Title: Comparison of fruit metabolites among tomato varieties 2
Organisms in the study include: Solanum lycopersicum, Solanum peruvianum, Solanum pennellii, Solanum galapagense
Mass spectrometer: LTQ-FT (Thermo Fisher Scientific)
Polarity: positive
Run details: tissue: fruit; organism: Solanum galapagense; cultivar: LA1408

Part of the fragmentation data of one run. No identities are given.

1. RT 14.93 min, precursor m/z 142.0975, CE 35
```
97.977|100
112.137|6
114.020|22
115.101|5
124.134|98
125.046|24
132.862|5
```

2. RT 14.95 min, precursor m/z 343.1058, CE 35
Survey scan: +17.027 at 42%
```
155.180|8
240.086|25
268.074|100
274.046|17
275.028|32
295.021|7
297.024|13
302.087|20
304.114|7
307.016|15
316.012|10
325.159|34
326.367|13
333.989|32
```

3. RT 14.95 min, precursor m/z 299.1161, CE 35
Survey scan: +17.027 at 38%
```
109.007|14
127.056|36
137.111|17
217.833|7
228.215|5
248.833|5
253.198|100
254.244|9
255.091|6
261.183|6
271.178|7
281.142|25
282.214|25
289.939|39
```

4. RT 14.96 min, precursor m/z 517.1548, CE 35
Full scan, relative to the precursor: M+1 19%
```
163.143|100
307.071|8
324.800|51
```

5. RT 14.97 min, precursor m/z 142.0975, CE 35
```
98.094|47
107.090|83
112.128|6
114.010|10
124.165|100
125.147|30
```

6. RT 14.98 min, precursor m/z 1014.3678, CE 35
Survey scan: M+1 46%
```
304.163|24
322.090|68
351.151|33
368.048|7
369.086|100
510.181|8
572.062|7
672.273|10
731.936|7
834.189|28
852.139|34
938.715|9
978.247|21
996.313|71
```

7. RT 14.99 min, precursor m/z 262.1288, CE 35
```
216.130|23
244.143|100
```

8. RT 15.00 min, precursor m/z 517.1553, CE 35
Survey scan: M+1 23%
```
163.083|100
307.142|8
324.249|6
324.869|47
```

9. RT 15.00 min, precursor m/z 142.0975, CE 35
```
79.103|29
97.105|6
98.099|47
109.098|4
124.151|100
125.084|26
```

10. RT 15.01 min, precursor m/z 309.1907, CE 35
```
147.139|16
202.052|14
203.112|16
204.157|25
209.148|15
244.174|44
245.161|65
246.089|69
267.025|30
268.077|23
273.220|13
281.047|83
282.010|84
291.047|100
```

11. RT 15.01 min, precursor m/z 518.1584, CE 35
```
163.048|100
164.032|61
306.953|4
308.013|9
324.963|38
325.983|46
```

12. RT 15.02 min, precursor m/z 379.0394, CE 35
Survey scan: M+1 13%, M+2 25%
```
309.960|32
310.951|100
```

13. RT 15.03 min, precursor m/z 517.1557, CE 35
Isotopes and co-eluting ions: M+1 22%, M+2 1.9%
```
163.075|100
307.089|9
324.277|5
324.903|47
```

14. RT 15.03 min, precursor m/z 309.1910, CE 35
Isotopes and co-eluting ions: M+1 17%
```
147.086|15
201.980|10
203.007|18
204.050|18
209.241|12
243.997|33
245.033|65
246.130|64
267.006|27
268.013|35
273.239|17
281.045|68
281.993|74
291.069|100
```

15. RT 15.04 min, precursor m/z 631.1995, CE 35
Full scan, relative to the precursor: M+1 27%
```
307.089|26
451.181|5
469.030|100
```

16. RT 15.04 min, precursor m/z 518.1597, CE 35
```
163.054|100
164.134|77
308.198|6
324.967|27
325.938|50
```

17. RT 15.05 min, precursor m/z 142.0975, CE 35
```
79.111|17
98.011|59
107.095|44
114.027|10
124.076|100
125.132|23
```

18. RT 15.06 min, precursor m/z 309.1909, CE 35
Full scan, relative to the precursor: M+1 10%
```
147.163|13
202.002|20
202.964|15
204.053|15
244.063|24
245.071|47
246.124|48
266.897|19
267.928|27
273.240|11
280.989|50
281.999|76
291.041|100
300.333|10
```

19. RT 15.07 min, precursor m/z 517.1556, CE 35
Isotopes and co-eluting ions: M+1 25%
```
163.114|100
307.055|8
324.154|6
324.957|47
```

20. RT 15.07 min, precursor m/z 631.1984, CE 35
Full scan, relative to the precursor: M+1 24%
```
307.059|28
468.517|15
469.152|100
```

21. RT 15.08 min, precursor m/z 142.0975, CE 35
```
70.099|4
96.073|12
98.070|98
100.990|4
114.121|20
124.113|100
125.167|24
136.128|23
```

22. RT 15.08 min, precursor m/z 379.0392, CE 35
```
310.150|42
311.008|100
```

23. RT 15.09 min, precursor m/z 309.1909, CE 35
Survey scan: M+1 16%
```
202.006|20
202.988|25
204.005|15
210.117|12
244.127|42
245.032|73
246.101|73
266.927|27
267.916|28
273.226|13
280.986|81
282.059|100
291.040|62
299.992|57
```

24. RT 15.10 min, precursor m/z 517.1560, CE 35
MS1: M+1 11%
```
163.046|100
307.149|9
325.082|38
498.313|4
499.159|5
```

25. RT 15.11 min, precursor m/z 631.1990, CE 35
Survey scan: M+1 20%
```
273.018|4
301.029|9
307.238|34
319.308|12
468.298|6
469.069|100
499.286|4
505.201|4
591.293|6
592.477|9
613.069|13
```

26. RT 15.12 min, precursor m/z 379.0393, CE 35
```
309.958|31
310.956|100
```

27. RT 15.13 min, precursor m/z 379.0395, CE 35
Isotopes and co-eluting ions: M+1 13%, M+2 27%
```
309.953|31
310.954|100
```

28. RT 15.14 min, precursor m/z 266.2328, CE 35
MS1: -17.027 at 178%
```
184.166|4
202.107|31
222.090|32
223.097|7
224.248|6
238.024|37
248.240|8
257.897|100
```

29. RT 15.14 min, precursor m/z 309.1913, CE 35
```
202.087|21
203.064|19
209.159|15
219.114|19
244.014|37
245.041|68
246.055|66
247.132|16
266.921|28
268.041|32
281.012|70
282.043|100
291.094|22
299.859|67
```

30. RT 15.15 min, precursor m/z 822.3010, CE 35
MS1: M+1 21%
```
303.089|5
321.160|19
339.031|42
444.057|9
462.062|5
480.072|22
498.180|100
624.235|4
660.223|8
663.127|8
786.195|4
804.183|30
```

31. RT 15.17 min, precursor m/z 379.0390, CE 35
```
309.899|33
310.935|100
```

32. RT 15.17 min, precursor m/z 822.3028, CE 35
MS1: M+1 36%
```
321.088|26
339.147|35
444.123|6
462.054|5
480.188|27
498.073|100
642.184|5
660.015|7
663.011|12
786.197|4
804.135|28
```

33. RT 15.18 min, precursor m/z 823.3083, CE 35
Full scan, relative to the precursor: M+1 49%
```
303.063|5
321.132|6
322.062|10
338.951|30
340.035|23
445.307|6
463.120|7
480.242|17
481.232|14
498.112|37
499.230|100
664.098|9
787.219|5
805.149|55
```

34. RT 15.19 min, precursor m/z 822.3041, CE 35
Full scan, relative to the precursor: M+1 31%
```
321.020|21
336.117|5
339.063|45
444.166|11
462.205|9
480.182|20
498.196|100
660.168|5
663.022|14
786.127|5
804.173|25
```

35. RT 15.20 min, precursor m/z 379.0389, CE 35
```
310.020|37
311.001|100
```

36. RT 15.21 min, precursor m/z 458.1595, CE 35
```
179.106|8
308.045|100
328.917|8
```

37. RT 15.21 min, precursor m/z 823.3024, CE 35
```
303.981|9
321.006|9
322.171|10
337.195|10
339.220|38
340.045|24
480.456|16
481.143|31
498.151|95
499.234|100
583.330|9
661.238|20
664.140|15
805.084|69
```

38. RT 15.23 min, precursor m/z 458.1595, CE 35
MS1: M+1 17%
```
179.049|9
308.107|100
329.023|8
```

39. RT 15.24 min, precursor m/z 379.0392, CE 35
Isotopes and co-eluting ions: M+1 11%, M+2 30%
```
309.977|33
310.949|100
```

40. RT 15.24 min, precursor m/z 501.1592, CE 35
```
147.120|100
177.156|6
178.203|5
291.259|12
308.303|17
308.952|99
337.159|22
338.186|23
339.260|52
429.243|4
459.144|5
483.226|16
488.535|7
492.159|9
```

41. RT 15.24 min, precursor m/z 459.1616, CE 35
```
179.058|9
180.085|5
308.161|85
309.096|100
329.133|4
330.071|9
```

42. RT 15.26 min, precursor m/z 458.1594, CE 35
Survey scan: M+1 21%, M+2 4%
```
179.102|8
308.124|100
328.949|8
```

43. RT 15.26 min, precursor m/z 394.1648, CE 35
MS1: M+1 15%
```
162.046|14
248.109|53
265.098|100
319.110|13
```

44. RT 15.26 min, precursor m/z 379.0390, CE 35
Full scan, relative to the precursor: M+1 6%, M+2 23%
```
310.006|32
310.982|100
```

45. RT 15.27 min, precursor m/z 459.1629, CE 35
```
179.034|11
180.081|4
308.083|72
309.139|100
329.984|10
```

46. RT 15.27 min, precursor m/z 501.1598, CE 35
```
147.053|50
161.029|9
177.206|8
179.188|9
308.248|12
309.012|100
337.190|46
338.163|49
339.140|77
434.845|9
483.249|27
484.330|9
490.172|13
492.650|16
```

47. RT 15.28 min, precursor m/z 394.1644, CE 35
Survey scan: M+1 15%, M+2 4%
```
162.047|14
248.022|55
265.109|100
319.244|14
```

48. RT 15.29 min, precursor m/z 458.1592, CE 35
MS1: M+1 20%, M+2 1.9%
```
179.022|8
308.096|100
329.036|9
```

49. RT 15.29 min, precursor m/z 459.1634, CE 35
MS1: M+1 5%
```
179.069|11
180.151|5
308.154|82
309.121|100
329.072|5
330.073|10
```

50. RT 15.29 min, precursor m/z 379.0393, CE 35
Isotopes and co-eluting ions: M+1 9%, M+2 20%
```
310.036|38
310.986|100
```

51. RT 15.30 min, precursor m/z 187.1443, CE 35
```
111.130|5
114.988|28
124.873|14
127.075|5
131.079|10
141.171|17
143.045|30
155.029|16
157.005|18
159.096|28
169.018|82
170.002|24
178.118|100
178.844|32
```

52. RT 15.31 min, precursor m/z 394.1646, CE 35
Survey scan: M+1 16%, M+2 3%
```
162.029|11
248.031|53
265.062|100
319.148|13
```

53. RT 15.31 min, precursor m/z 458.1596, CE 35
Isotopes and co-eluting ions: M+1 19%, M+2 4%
```
179.114|8
308.067|100
329.043|9
```

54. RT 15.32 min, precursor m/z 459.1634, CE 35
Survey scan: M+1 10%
```
179.093|10
180.138|6
308.166|81
309.115|100
328.918|5
330.051|12
```

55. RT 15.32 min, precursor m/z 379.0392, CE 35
```
309.956|29
310.968|100
```

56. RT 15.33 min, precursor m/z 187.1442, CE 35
```
97.044|10
114.908|15
142.143|9
143.101|18
145.093|25
145.964|30
157.027|9
159.181|28
166.199|20
169.039|100
170.038|23
172.205|10
178.120|90
178.874|10
```

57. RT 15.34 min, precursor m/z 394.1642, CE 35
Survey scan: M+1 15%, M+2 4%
```
162.046|15
248.054|51
265.096|100
319.204|10
```

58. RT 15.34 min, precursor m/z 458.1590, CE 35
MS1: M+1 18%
```
179.110|9
308.107|100
329.013|8
```

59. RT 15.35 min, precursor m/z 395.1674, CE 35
```
162.077|16
163.110|8
248.086|28
249.151|47
265.173|52
266.118|100
320.079|15
377.210|4
```

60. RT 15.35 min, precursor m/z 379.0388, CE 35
```
309.969|31
310.960|100
```

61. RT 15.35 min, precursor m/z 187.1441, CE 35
```
96.980|15
115.041|16
124.992|27
131.101|9
141.065|16
143.055|33
145.108|20
146.044|59
159.144|29
163.880|12
169.094|99
170.185|29
172.206|13
178.145|100
```

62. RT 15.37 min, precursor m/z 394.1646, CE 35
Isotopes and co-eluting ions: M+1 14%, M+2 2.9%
```
162.088|13
248.100|44
265.104|100
319.288|11
```

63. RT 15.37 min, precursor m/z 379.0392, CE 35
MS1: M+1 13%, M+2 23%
```
310.013|30
310.964|100
```

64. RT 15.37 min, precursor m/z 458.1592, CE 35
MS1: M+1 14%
```
179.035|8
308.079|100
329.016|8
```

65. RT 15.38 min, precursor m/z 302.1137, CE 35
```
110.094|28
137.991|6
147.077|6
156.117|100
256.088|10
284.102|40
```

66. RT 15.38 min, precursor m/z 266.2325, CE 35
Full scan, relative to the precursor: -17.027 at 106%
```
166.110|12
167.118|8
174.173|4
195.105|10
201.989|46
222.108|34
223.145|10
225.061|4
238.019|77
239.150|4
248.260|14
249.153|13
250.233|40
257.788|100
```

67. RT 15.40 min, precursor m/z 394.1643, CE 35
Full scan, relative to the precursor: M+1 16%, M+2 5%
```
162.039|11
248.003|42
265.112|100
319.198|9
```

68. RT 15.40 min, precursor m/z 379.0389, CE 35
```
310.007|32
310.989|100
```

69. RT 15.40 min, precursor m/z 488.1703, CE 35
```
179.146|7
181.186|5
308.114|100
```

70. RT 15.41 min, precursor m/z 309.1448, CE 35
```
129.087|15
130.103|28
147.085|100
163.114|4
246.093|12
262.963|7
273.134|4
291.092|20
```

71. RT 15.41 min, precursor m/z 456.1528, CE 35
```
191.037|32
208.156|100
370.092|6
402.117|14
420.095|11
438.072|22
438.987|4
```

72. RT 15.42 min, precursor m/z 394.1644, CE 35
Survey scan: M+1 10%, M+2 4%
```
162.033|10
248.031|40
265.094|100
319.184|10
```

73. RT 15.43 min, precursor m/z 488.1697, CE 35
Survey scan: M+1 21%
```
179.048|7
181.128|4
308.112|100
```

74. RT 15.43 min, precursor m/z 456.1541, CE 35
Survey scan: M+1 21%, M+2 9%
```
191.049|37
208.087|100
370.064|5
402.068|14
403.105|5
420.097|13
438.039|25
439.007|5
```

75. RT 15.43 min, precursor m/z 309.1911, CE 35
```
129.172|14
130.107|25
147.143|100
163.106|6
237.284|6
245.033|10
246.009|19
255.180|6
263.135|9
268.059|5
273.157|13
281.206|9
282.039|9
291.174|77
```

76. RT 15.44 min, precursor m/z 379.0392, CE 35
```
310.002|33
310.997|100
```

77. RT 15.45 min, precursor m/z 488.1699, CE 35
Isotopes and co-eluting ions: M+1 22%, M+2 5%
```
179.052|7
181.196|4
308.062|100
```

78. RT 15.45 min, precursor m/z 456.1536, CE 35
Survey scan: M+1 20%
```
191.117|27
208.070|100
402.086|13
403.086|4
420.130|8
438.147|23
439.058|5
```

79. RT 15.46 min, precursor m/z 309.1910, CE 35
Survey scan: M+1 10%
```
147.082|100
180.124|9
202.864|12
204.020|14
243.997|16
245.021|38
246.113|55
263.050|13
266.972|15
268.045|13
273.220|14
281.063|45
282.089|59
291.075|63
```

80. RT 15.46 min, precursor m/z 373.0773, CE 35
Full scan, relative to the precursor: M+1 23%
```
163.152|100
164.198|13
177.046|15
223.856|13
284.907|14
290.761|25
310.245|16
315.100|25
316.182|13
325.337|22
325.956|14
329.135|13
337.255|12
354.803|22
```

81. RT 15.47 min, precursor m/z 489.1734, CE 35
```
179.049|8
181.138|5
308.050|87
309.091|100
```

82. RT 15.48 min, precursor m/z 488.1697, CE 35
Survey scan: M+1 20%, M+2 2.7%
```
179.103|7
181.104|5
308.113|100
```

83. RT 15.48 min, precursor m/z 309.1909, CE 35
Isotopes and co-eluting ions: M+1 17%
```
177.060|13
179.083|16
180.105|19
202.083|13
203.101|18
204.013|22
244.094|39
245.086|78
246.087|89
267.009|21
267.940|27
281.075|83
282.016|100
291.093|62
```

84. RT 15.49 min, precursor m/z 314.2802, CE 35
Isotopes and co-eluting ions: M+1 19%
```
222.205|7
226.243|7
257.242|10
279.232|7
296.355|21
297.318|100
```

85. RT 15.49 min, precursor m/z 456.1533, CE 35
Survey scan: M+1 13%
```
191.131|34
208.079|100
370.117|4
402.099|13
403.122|5
420.030|12
438.110|25
```

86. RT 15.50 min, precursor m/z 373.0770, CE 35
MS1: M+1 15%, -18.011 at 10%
```
163.175|57
175.084|12
243.740|12
283.105|17
310.360|19
315.267|21
320.332|17
322.314|37
327.269|27
329.332|41
342.057|16
350.755|100
355.206|35
364.894|51
```

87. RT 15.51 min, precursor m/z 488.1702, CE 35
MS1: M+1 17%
```
179.163|6
181.079|5
308.112|100
```

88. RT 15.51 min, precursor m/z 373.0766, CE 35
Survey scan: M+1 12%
```
129.942|35
136.137|33
163.179|89
164.215|28
175.197|32
210.909|60
256.243|25
281.888|28
299.269|38
309.156|43
310.147|36
336.216|44
341.292|51
355.130|100
```

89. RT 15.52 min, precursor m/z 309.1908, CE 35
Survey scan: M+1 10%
```
147.119|41
180.044|12
202.055|19
203.096|12
204.092|17
244.048|26
245.047|60
246.025|61
266.990|24
268.022|25
273.143|10
281.061|70
282.001|100
291.185|40
```

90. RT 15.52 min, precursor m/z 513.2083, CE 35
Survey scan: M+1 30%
```
177.140|41
248.170|24
265.125|100
427.186|6
469.230|21
495.180|4
496.242|13
```

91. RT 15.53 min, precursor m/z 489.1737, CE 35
```
179.095|10
181.186|6
182.079|5
308.105|88
309.115|100
```
